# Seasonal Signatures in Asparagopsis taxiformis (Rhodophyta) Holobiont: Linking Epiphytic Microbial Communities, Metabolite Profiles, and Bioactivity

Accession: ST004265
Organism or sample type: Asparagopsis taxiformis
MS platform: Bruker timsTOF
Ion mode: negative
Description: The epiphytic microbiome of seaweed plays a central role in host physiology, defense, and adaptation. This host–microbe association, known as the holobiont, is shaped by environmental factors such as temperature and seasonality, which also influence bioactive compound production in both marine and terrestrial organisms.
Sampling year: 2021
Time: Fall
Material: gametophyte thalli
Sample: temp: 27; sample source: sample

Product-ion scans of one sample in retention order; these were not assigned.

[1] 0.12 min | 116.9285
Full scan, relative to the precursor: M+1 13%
m/z (Th)	Int.
100.9271	72
116.9298	100

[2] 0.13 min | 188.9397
m/z (Th)	Int.
126.9055	100
152.9678	31

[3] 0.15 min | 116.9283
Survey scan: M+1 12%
m/z (Th)	Int.
116.9404	100

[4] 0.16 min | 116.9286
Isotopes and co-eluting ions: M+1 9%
m/z (Th)	Int.
100.9245	70
116.9283	100

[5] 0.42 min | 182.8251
m/z (Th)	Int.
100.9240	100
182.8237	90

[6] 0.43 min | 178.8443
m/z (Th)	Int.
178.8461	100

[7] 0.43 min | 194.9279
m/z (Th)	Int.
149.9862	100

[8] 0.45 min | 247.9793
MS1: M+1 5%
m/z (Th)	Int.
126.9045	100

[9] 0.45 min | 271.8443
m/z (Th)	Int.
126.9052	100
271.8460	4

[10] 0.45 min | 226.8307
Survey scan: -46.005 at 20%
m/z (Th)	Int.
126.9044	100
226.8318	37

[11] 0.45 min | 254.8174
m/z (Th)	Int.
126.9042	100

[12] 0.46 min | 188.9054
m/z (Th)	Int.
126.9049	100

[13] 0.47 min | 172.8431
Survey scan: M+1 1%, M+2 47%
m/z (Th)	Int.
128.0803	40
128.8954	38
154.9466	30
172.8432	100

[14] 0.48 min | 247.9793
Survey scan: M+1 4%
m/z (Th)	Int.
126.9051	100

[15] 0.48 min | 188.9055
m/z (Th)	Int.
126.9049	100

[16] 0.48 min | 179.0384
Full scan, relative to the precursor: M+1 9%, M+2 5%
m/z (Th)	Int.
122.0061	9
179.0373	100

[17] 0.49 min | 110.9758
m/z (Th)	Int.
110.9751	100
111.0456	45

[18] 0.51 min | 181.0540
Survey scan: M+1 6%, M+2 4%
m/z (Th)	Int.
118.9412	34
126.9034	25
181.0542	100

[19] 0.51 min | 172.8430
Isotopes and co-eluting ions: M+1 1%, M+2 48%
m/z (Th)	Int.
128.8945	66
154.9472	97
172.8438	100

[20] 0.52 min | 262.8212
m/z (Th)	Int.
126.9050	100
179.0393	5
218.8312	45
220.8299	5

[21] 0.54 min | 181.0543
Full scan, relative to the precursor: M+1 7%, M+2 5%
m/z (Th)	Int.
108.9979	28
118.9433	40
181.0552	100

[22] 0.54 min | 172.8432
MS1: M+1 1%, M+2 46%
m/z (Th)	Int.
172.8436	100

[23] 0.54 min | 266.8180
m/z (Th)	Int.
126.9052	100
266.8155	18

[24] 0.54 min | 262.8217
m/z (Th)	Int.
126.9050	100
179.0387	4
218.8316	60
220.8286	10

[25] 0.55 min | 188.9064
m/z (Th)	Int.
126.9051	100

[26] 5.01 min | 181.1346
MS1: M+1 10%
m/z (Th)	Int.
181.1600	100

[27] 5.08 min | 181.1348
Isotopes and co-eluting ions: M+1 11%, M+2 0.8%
m/z (Th)	Int.
181.1613	100

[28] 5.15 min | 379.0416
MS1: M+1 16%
m/z (Th)	Int.
126.9048	100

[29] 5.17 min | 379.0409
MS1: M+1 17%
m/z (Th)	Int.
126.9049	100

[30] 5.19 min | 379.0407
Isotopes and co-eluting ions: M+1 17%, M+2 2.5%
m/z (Th)	Int.
126.9049	100

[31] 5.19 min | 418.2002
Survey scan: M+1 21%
m/z (Th)	Int.
294.9030	73
310.1321	100
374.2047	84
378.8752	80

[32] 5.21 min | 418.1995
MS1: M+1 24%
m/z (Th)	Int.
190.0999	100
418.1954	60

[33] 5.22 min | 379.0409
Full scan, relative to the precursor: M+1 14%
m/z (Th)	Int.
126.9050	100

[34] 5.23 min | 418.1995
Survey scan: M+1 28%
m/z (Th)	Int.
163.0887	92
190.0971	100
241.0968	43
294.9001	43
400.9793	48
418.2036	88

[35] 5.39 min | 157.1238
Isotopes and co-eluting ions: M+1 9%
m/z (Th)	Int.
157.1230	100

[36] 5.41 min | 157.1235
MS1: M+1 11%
m/z (Th)	Int.
116.9511	100

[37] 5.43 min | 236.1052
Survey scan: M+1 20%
m/z (Th)	Int.
192.1157	100

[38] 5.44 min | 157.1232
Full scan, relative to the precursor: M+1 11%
m/z (Th)	Int.
157.1234	100

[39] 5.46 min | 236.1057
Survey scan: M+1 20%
m/z (Th)	Int.
177.0928	100

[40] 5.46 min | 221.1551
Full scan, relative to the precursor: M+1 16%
m/z (Th)	Int.
156.9436	32
221.1535	100

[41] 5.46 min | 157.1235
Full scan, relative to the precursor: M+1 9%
m/z (Th)	Int.
116.9491	100
157.1254	69

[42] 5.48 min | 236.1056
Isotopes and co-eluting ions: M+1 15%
m/z (Th)	Int.
177.0876	100

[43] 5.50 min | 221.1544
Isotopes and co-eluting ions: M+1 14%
m/z (Th)	Int.
221.1546	100

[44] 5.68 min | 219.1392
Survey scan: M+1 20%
m/z (Th)	Int.
219.1385	100

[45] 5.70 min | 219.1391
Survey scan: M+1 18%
m/z (Th)	Int.
219.1390	100

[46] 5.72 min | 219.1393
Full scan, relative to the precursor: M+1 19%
m/z (Th)	Int.
219.1387	100

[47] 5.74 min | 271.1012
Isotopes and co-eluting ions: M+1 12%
m/z (Th)	Int.
188.9391	100

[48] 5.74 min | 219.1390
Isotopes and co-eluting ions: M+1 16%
m/z (Th)	Int.
174.8419	29
219.1391	100

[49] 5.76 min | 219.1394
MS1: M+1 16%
m/z (Th)	Int.
174.8375	9
219.1390	100

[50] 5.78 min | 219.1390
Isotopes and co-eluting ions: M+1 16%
m/z (Th)	Int.
219.1389	100

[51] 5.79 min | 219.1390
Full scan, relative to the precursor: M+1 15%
m/z (Th)	Int.
167.9713	15
203.1064	9
219.1372	100

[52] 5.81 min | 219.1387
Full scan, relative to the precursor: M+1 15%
m/z (Th)	Int.
173.1323	10
219.1394	100

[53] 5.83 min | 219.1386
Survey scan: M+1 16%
m/z (Th)	Int.
173.1363	16
219.1391	100

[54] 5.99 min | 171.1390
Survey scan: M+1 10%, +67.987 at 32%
m/z (Th)	Int.
171.1370	100

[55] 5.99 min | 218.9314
m/z (Th)	Int.
126.9053	100

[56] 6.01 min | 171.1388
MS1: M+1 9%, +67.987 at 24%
m/z (Th)	Int.
171.1405	100

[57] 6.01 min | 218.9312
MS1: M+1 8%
m/z (Th)	Int.
126.9055	100
218.9315	16

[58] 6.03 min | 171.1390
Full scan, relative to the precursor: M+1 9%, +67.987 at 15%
m/z (Th)	Int.
171.1384	100

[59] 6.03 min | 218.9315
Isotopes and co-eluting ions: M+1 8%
m/z (Th)	Int.
126.9049	100
218.9310	21

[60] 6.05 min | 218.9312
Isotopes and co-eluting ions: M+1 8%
m/z (Th)	Int.
126.9045	100
218.9322	4
